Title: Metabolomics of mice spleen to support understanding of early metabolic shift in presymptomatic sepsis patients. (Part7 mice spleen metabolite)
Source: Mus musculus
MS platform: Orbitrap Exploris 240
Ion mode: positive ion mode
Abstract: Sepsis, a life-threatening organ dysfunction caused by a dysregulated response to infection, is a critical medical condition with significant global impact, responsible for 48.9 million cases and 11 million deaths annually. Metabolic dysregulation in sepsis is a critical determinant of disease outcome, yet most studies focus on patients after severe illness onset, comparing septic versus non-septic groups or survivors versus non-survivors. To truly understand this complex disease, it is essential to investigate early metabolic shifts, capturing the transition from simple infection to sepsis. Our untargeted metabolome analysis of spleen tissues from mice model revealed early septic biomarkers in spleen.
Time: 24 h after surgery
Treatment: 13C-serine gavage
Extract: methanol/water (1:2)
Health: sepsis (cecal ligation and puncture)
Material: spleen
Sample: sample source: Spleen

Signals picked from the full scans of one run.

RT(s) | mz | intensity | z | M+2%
437 | 183.102 | 4.6e5 | - | -
437 | 265.035 | 4.5e5 | - | -
437 | 183.138 | 3.1e5 | - | -
437 | 231.207 | 2.2e6 | - | -
437 | 225.043 | 9.3e5 | - | -
437 | 834.689 | 7.0e5 | - | -
437 | 725.381 | 5.5e5 | 3 | -
438 | 367.238 | 2.2e6 | - | -
438 | 204.105 | 5.6e5 | - | -
438 | 289.122 | 5.1e5 | - | -
439 | 195.138 | 3.4e5 | - | -
439 | 101.096 | 1.9e6 | - | -
439 | 227.125 | 1.7e6 | - | -
439 | 172.133 | 1.6e6 | - | -
439 | 185.115 | 1.2e6 | - | -
439 | 155.107 | 9.3e5 | - | -
439 | 83.086 | 7.1e5 | - | -
439 | 195.099 | 6.4e5 | - | -
439 | 109.101 | 4.8e5 | - | -
439 | 173.117 | 4.1e5 | - | -
440 | 213.160 | 1.5e6 | - | -
440 | 396.226 | 5.8e5 | - | -
440 | 146.118 | 5.0e5 | - | -
441 | 129.091 | 7.5e5 | - | -
441 | 213.149 | 2.9e5 | - | -
441 | 198.149 | 1.2e6 | - | -
442 | 651.368 | 3.0e6 | 3 | -
442 | 779.999 | 1.6e6 | - | -
442 | 780.200 | 1.5e6 | - | -
442 | 779.797 | 8.4e5 | - | -
442 | 186.149 | 4.9e5 | - | -
442 | 788.757 | 4.2e5 | - | -
442 | 371.241 | 3.0e5 | - | -
442 | 163.977 | 3.0e5 | - | -
443 | 255.207 | 2.4e6 | - | -
443 | 89.071 | 1.5e6 | - | -
443 | 780.401 | 1.5e6 | - | -
443 | 177.127 | 9.1e5 | - | -
443 | 222.146 | 1.9e6 | - | -
443 | 207.159 | 1.6e6 | - | -
443 | 183.138 | 1.3e6 | - | -
443 | 151.096 | 6.6e5 | - | -
444 | 261.127 | 2.8e6 | - | -
444 | 649.426 | 2.5e6 | - | -
444 | 95.086 | 1.0e6 | - | -
444 | 201.149 | 6.4e5 | - | -
444 | 165.127 | 5.9e5 | - | -
445 | 556.407 | 2.7e6 | - | -
445 | 479.321 | 2.2e6 | - | -
445 | 766.839 | 2.0e6 | - | -
445 | 862.611 | 1.5e6 | - | -
445 | 828.185 | 1.3e6 | - | -
445 | 900.509 | 1.1e6 | - | -
445 | 767.287 | 9.6e5 | - | -
445 | 766.355 | 7.7e5 | - | -
445 | 768.983 | 5.8e5 | - | -
446 | 766.953 | 3.1e6 | - | -
446 | 739.704 | 3.1e6 | - | -
446 | 796.333 | 2.9e6 | - | -
446 | 739.596 | 2.8e6 | - | -
446 | 828.227 | 2.8e6 | - | -
446 | 862.653 | 2.6e6 | - | -
446 | 766.878 | 2.4e6 | 3 | -
446 | 862.737 | 2.4e6 | - | -
446 | 828.347 | 2.3e6 | - | -
446 | 862.821 | 2.3e6 | - | -
446 | 350.181 | 2.1e6 | - | -
446 | 900.113 | 2.1e6 | - | -
446 | 739.740 | 2.1e6 | - | -
446 | 828.146 | 2.0e6 | - | -
446 | 796.295 | 1.9e6 | 1 | -
446 | 796.719 | 1.8e6 | - | -
446 | 941.210 | 1.8e6 | - | -
446 | 739.633 | 1.7e6 | - | -
446 | 769.134 | 1.6e6 | - | -
446 | 766.802 | 1.5e6 | - | -
446 | 739.489 | 1.5e6 | - | -
446 | 940.937 | 1.3e6 | - | -
446 | 769.096 | 1.3e6 | - | -
446 | 793.601 | 1.2e6 | - | -
446 | 767.764 | 1.2e6 | - | -
446 | 769.022 | 1.1e6 | - | -
446 | 941.165 | 1.0e6 | - | -
446 | 941.027 | 9.8e5 | - | -
446 | 830.870 | 4.7e5 | - | -
447 | 862.861 | 2.8e6 | - | -
447 | 862.777 | 2.6e6 | - | -
447 | 828.387 | 2.6e6 | - | -
447 | 828.506 | 2.1e6 | - | -
447 | 900.248 | 2.0e6 | - | -
447 | 862.694 | 1.6e6 | 1 | -
447 | 900.157 | 1.5e6 | - | -
447 | 739.560 | 1.5e6 | - | -
447 | 739.777 | 1.4e6 | - | -
447 | 798.449 | 1.1e6 | - | -
447 | 767.656 | 1.0e6 | - | -
447 | 862.572 | 9.9e5 | 3 | -
447 | 796.758 | 9.8e5 | - | -
447 | 769.652 | 7.7e5 | - | -
447 | 798.367 | 7.5e5 | - | -
